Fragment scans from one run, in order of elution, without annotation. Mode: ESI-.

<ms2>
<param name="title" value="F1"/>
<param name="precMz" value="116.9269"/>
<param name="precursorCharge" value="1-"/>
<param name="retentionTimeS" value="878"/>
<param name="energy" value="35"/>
<Mz>60.9916 72.9682 73.0278 99.9241 116.9269</Mz>
<RelativeIntensity>38 14 11 18 100</RelativeIntensity>
</ms2>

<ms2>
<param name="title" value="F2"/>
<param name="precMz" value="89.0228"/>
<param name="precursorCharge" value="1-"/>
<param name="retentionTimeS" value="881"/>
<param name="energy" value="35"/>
<Mz>59.0121 63.9810 87.0071 89.0228</Mz>
<RelativeIntensity>3 1 4 100</RelativeIntensity>
</ms2>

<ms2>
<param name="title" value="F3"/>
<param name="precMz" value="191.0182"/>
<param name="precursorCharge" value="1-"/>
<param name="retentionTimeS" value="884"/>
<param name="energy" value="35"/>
<Mz>85.0278 87.0071 111.0071 112.0105 129.0176 191.0181</Mz>
<RelativeIntensity>30 49 100 12 7 7</RelativeIntensity>
</ms2>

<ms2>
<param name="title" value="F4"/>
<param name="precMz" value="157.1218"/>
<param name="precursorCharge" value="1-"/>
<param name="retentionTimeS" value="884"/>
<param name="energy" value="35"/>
<Mz>66.0940 69.9215 78.9572 113.0592 134.9714 157.1218</Mz>
<RelativeIntensity>4 2 9 6 11 100</RelativeIntensity>
</ms2>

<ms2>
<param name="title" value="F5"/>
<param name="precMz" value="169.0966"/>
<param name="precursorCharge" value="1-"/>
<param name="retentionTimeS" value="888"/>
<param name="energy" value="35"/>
<Mz>71.0125 125.0957 142.1225 169.0968</Mz>
<RelativeIntensity>8 21 15 100</RelativeIntensity>
</ms2>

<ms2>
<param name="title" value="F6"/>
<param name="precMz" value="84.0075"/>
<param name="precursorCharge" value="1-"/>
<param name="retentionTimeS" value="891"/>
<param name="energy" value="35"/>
<Mz>57.6576 65.4992 80.0759</Mz>
<RelativeIntensity>78 85 100</RelativeIntensity>
</ms2>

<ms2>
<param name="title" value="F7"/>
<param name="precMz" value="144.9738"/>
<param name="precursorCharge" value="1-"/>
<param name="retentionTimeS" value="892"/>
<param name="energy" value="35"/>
<Mz>56.9943 60.9916 71.0485 83.0488 100.9840 101.0593</Mz>
<RelativeIntensity>100 10 4 10 17 13</RelativeIntensity>
</ms2>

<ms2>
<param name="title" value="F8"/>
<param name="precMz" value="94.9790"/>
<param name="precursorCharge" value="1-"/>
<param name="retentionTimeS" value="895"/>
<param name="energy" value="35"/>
<Mz>76.9684 94.9789</Mz>
<RelativeIntensity>100 61</RelativeIntensity>
</ms2>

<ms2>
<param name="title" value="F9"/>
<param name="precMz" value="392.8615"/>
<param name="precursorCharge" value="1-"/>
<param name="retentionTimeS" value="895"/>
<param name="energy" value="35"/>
<Mz>118.9845 274.8932 356.8421 374.8508 392.8634</Mz>
<RelativeIntensity>8 17 100 86 62</RelativeIntensity>
</ms2>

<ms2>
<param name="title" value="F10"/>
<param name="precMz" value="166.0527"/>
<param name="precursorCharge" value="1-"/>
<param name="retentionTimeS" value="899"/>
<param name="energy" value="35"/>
<Mz>60.9915 68.9942 79.9557 80.9635 122.9658 140.9764 166.0526</Mz>
<RelativeIntensity>3 12 35 3 11 5 100</RelativeIntensity>
</ms2>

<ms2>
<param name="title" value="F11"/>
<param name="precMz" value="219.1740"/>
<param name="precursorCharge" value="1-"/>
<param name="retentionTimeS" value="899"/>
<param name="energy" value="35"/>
<Mz>78.9575 219.1741</Mz>
<RelativeIntensity>1 100</RelativeIntensity>
</ms2>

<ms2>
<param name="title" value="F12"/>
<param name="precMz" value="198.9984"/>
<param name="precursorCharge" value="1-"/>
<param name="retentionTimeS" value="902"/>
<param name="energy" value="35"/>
<Mz>58.9923 68.9941 78.9574 128.9952 146.9859 154.9583</Mz>
<RelativeIntensity>22 27 5 100 15 12</RelativeIntensity>
</ms2>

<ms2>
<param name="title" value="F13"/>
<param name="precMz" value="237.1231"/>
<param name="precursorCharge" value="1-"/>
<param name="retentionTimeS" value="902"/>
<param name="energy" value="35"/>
<Mz>57.9909 61.9865 78.9573 89.0162 93.0613 154.8251 166.0527 193.1330 200.8979 218.9087 237.1232</Mz>
<RelativeIntensity>2 2 5 2 2 2 21 13 5 12 100</RelativeIntensity>
</ms2>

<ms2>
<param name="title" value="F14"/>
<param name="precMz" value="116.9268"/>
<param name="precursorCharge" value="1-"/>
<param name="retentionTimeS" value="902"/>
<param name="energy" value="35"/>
<Mz>59.0123 60.9916 72.9681 73.0280 99.9240 115.0152 116.9268</Mz>
<RelativeIntensity>3 53 20 17 20 2 100</RelativeIntensity>
</ms2>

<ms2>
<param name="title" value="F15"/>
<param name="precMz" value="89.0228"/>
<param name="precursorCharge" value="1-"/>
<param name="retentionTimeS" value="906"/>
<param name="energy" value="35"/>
<Mz>59.0123 71.0122 73.0097 89.0228</Mz>
<RelativeIntensity>2 4 2 100</RelativeIntensity>
</ms2>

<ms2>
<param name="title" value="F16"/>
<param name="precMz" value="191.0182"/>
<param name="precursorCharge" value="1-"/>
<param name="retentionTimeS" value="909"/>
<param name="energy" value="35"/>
<Mz>85.0278 87.0071 88.0105 111.0071 112.0104 129.0174 191.0177</Mz>
<RelativeIntensity>31 49 4 100 12 7 7</RelativeIntensity>
</ms2>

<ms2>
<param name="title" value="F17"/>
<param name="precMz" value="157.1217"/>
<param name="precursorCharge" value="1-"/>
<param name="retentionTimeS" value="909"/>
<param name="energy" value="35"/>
<Mz>78.9574 95.8572 113.0590 113.0961 134.9714 157.1218</Mz>
<RelativeIntensity>9 3 5 3 11 100</RelativeIntensity>
</ms2>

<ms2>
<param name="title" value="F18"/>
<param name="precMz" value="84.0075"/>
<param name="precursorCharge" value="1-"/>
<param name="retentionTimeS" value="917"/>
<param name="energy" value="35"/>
<Mz>50.0223 52.0452 52.8992 54.0848 61.9296 63.9335 65.0097</Mz>
<RelativeIntensity>56 70 61 59 66 100 63</RelativeIntensity>
</ms2>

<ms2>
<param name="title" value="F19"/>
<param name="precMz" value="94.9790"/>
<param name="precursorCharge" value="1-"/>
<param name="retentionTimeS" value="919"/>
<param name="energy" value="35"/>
<Mz>76.9684 94.9789</Mz>
<RelativeIntensity>100 60</RelativeIntensity>
</ms2>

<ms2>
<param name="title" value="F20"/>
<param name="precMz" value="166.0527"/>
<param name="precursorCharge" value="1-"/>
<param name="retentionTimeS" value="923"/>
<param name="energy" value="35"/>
<Mz>60.9915 68.9942 79.9557 80.9635 122.9658 140.9763 166.0526</Mz>
<RelativeIntensity>3 12 35 3 11 6 100</RelativeIntensity>
</ms2>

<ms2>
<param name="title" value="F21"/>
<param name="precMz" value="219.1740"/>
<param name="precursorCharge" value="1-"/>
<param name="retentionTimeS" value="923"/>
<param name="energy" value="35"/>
<Mz>78.9573 219.1741</Mz>
<RelativeIntensity>1 100</RelativeIntensity>
</ms2>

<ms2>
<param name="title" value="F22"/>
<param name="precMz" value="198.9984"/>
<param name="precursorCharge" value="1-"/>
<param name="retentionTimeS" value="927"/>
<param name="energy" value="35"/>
<Mz>58.9923 68.9942 78.9574 128.9952 146.9859 154.9584</Mz>
<RelativeIntensity>24 31 5 100 13 12</RelativeIntensity>
</ms2>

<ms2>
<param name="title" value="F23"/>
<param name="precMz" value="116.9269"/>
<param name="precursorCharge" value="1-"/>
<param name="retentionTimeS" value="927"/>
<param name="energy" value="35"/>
<Mz>59.0121 60.9916 72.9681 73.0278 99.9241 116.9269</Mz>
<RelativeIntensity>2 47 18 15 17 100</RelativeIntensity>
</ms2>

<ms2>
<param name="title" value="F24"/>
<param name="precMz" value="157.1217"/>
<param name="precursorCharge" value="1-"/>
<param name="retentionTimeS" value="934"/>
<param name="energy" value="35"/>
<Mz>78.9576 113.0591 134.9718 141.0725 157.1219</Mz>
<RelativeIntensity>10 6 14 4 100</RelativeIntensity>
</ms2>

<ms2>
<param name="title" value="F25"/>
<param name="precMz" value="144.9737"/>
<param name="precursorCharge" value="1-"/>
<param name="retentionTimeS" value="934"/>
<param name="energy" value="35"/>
<Mz>56.9943 60.9915 83.0488 99.0408 100.9839 101.0591</Mz>
<RelativeIntensity>100 13 5 6 17 9</RelativeIntensity>
</ms2>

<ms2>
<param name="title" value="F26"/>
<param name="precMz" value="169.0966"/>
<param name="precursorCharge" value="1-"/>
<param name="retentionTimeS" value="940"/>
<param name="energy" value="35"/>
<Mz>71.0121 142.1220 169.0965</Mz>
<RelativeIntensity>10 9 100</RelativeIntensity>
</ms2>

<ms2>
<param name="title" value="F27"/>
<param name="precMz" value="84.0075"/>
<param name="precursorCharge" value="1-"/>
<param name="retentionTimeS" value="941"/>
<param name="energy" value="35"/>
<Mz>55.1926 58.1109 59.5672 65.2442 70.7812 73.6697 76.2441</Mz>
<RelativeIntensity>84 84 81 94 100 95 97</RelativeIntensity>
</ms2>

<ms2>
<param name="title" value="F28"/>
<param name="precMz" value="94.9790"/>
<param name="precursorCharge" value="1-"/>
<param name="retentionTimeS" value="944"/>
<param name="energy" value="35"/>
<Mz>76.9684 94.9790</Mz>
<RelativeIntensity>100 58</RelativeIntensity>
</ms2>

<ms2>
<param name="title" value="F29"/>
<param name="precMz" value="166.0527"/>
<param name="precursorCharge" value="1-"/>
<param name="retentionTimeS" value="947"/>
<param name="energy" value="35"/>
<Mz>56.9943 60.9915 68.9941 79.9557 80.9636 122.9658 140.9764 166.0526</Mz>
<RelativeIntensity>2 6 14 36 3 20 11 100</RelativeIntensity>
</ms2>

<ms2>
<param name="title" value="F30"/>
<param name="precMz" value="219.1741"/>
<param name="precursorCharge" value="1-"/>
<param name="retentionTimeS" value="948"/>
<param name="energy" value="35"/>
<Mz>219.0903 219.1400 219.1483 219.1741 219.2116 219.2175 219.2699</Mz>
<RelativeIntensity>1 1 1 100 1 1 1</RelativeIntensity>
</ms2>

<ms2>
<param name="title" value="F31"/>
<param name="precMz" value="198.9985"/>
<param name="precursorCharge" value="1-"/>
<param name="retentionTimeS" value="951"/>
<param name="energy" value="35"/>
<Mz>58.9923 68.9941 128.9952 146.9861 154.9579</Mz>
<RelativeIntensity>21 26 100 16 6</RelativeIntensity>
</ms2>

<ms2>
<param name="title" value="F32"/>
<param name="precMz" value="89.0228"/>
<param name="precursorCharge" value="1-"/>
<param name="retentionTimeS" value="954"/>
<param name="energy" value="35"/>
<Mz>59.0123 59.8886 71.0121 86.8912 89.0228</Mz>
<RelativeIntensity>2 1 2 2 100</RelativeIntensity>
</ms2>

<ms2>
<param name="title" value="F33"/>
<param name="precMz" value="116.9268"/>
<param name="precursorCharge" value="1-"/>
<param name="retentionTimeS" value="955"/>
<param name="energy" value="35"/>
<Mz>60.9916 72.9682 73.0278 99.0073 99.9240 116.9268</Mz>
<RelativeIntensity>63 23 15 3 16 100</RelativeIntensity>
</ms2>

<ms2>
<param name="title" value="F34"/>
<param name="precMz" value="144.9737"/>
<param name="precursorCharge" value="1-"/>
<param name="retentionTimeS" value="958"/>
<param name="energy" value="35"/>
<Mz>56.9943 60.9915 99.0412 100.9840 101.0591</Mz>
<RelativeIntensity>100 15 5 17 4</RelativeIntensity>
</ms2>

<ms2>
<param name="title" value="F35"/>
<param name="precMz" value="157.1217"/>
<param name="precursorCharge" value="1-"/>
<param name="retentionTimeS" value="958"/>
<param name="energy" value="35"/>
<Mz>74.0230 78.9572 94.9785 113.0592 134.9718 142.0117 157.1219</Mz>
<RelativeIntensity>5 8 3 6 7 3 100</RelativeIntensity>
</ms2>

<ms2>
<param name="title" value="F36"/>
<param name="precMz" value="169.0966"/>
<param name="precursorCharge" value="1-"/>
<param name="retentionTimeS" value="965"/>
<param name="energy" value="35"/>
<Mz>71.0123 122.9660 125.0957 142.1225 169.0967</Mz>
<RelativeIntensity>11 7 10 8 100</RelativeIntensity>
</ms2>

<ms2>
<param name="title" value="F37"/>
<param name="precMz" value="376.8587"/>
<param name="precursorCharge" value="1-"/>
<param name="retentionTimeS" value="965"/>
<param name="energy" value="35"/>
<Mz>52.0760 60.9915 135.0760 166.0531 336.8683 358.8456 376.8587</Mz>
<RelativeIntensity>13 59 24 32 38 31 100</RelativeIntensity>
</ms2>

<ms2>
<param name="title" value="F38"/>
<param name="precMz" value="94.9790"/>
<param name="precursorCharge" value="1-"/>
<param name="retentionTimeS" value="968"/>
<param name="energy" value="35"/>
<Mz>76.9684 94.9789</Mz>
<RelativeIntensity>100 59</RelativeIntensity>
</ms2>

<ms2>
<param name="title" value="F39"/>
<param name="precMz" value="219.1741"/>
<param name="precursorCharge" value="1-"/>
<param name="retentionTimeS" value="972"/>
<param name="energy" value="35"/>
<Mz>219.0904 219.1397 219.1741 219.2178 219.2700</Mz>
<RelativeIntensity>1 1 100 1 1</RelativeIntensity>
</ms2>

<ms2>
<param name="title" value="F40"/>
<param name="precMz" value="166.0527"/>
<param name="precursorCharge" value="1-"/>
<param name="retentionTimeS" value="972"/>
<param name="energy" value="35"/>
<Mz>56.9942 60.9915 68.9942 79.9557 80.9633 122.9658 140.9764 166.0526</Mz>
<RelativeIntensity>4 13 16 34 3 40 18 100</RelativeIntensity>
</ms2>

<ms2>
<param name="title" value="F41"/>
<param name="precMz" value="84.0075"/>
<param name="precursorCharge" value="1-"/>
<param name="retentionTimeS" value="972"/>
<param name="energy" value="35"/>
<Mz>50.3945 56.6064 68.0808 72.3680 82.3859</Mz>
<RelativeIntensity>85 85 81 93 100</RelativeIntensity>
</ms2>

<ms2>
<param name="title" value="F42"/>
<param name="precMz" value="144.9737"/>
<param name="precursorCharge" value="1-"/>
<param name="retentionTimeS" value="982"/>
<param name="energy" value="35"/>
<Mz>56.9943 60.9915 100.9839</Mz>
<RelativeIntensity>100 13 18</RelativeIntensity>
</ms2>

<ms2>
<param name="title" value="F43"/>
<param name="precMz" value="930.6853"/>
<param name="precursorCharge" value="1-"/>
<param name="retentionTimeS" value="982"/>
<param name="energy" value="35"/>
<Mz>166.0533 188.9382 400.8655 612.7958 718.7567 824.7169 919.0984</Mz>
<RelativeIntensity>50 23 39 62 100 50 34</RelativeIntensity>
</ms2>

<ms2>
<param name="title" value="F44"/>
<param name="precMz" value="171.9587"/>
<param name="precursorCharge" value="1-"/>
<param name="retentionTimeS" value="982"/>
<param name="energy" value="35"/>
<Mz>57.9081 65.9945 67.0378 154.9457 154.9585</Mz>
<RelativeIntensity>8 30 8 100 53</RelativeIntensity>
</ms2>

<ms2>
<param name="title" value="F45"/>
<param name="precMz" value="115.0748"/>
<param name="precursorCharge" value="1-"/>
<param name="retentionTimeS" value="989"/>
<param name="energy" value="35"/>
<Mz>56.9943 59.9838 68.9942 71.0123 71.0485 73.0628 97.0275 115.0749</Mz>
<RelativeIntensity>10 36 10 100 13 5 7 53</RelativeIntensity>
</ms2>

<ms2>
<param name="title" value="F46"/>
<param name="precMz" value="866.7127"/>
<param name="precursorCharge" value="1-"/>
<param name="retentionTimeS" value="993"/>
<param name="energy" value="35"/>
<Mz>104.9110 129.1581 132.1699 188.1812 449.8669 524.2034 735.2136</Mz>
<RelativeIntensity>71 74 72 78 81 87 100</RelativeIntensity>
</ms2>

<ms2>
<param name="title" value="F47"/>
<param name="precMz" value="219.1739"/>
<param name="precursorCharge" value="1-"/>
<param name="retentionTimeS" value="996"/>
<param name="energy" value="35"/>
<Mz>219.0890 219.1741 219.2098 219.2696</Mz>
<RelativeIntensity>1 100 1 1</RelativeIntensity>
</ms2>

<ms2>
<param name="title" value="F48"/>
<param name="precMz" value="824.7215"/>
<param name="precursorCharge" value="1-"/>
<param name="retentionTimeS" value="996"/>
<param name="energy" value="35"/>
<Mz>68.0899 131.8327 188.9380 294.9021 400.8657 506.8297 514.2379 612.7930 718.7589</Mz>
<RelativeIntensity>6 4 11 6 20 44 4 100 29</RelativeIntensity>
</ms2>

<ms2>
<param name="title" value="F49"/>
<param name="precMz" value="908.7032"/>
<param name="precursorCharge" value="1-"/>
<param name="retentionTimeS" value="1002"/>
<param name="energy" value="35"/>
<Mz>107.9207 154.9163 612.7918 718.7579 748.3216 762.3614 824.7226</Mz>
<RelativeIntensity>10 10 40 100 11 12 35</RelativeIntensity>
</ms2>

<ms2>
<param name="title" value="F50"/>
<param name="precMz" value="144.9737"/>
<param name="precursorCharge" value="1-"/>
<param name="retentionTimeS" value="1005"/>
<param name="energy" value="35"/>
<Mz>56.9943 60.9916 100.9839</Mz>
<RelativeIntensity>100 14 18</RelativeIntensity>
</ms2>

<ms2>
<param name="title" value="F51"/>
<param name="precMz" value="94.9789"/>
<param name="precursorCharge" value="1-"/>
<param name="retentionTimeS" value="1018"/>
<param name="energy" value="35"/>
<Mz>76.9684 94.9789</Mz>
<RelativeIntensity>100 72</RelativeIntensity>
</ms2>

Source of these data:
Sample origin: Mus musculus
Mass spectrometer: Thermo Q Exactive Orbitrap
Sample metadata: time: embryonic day 10; treatment: 13C-glucose infusion of dam for 3 hours; genotype: wild type dam; health: normal pregnancy (euglycemic); material: maternal serum
Project: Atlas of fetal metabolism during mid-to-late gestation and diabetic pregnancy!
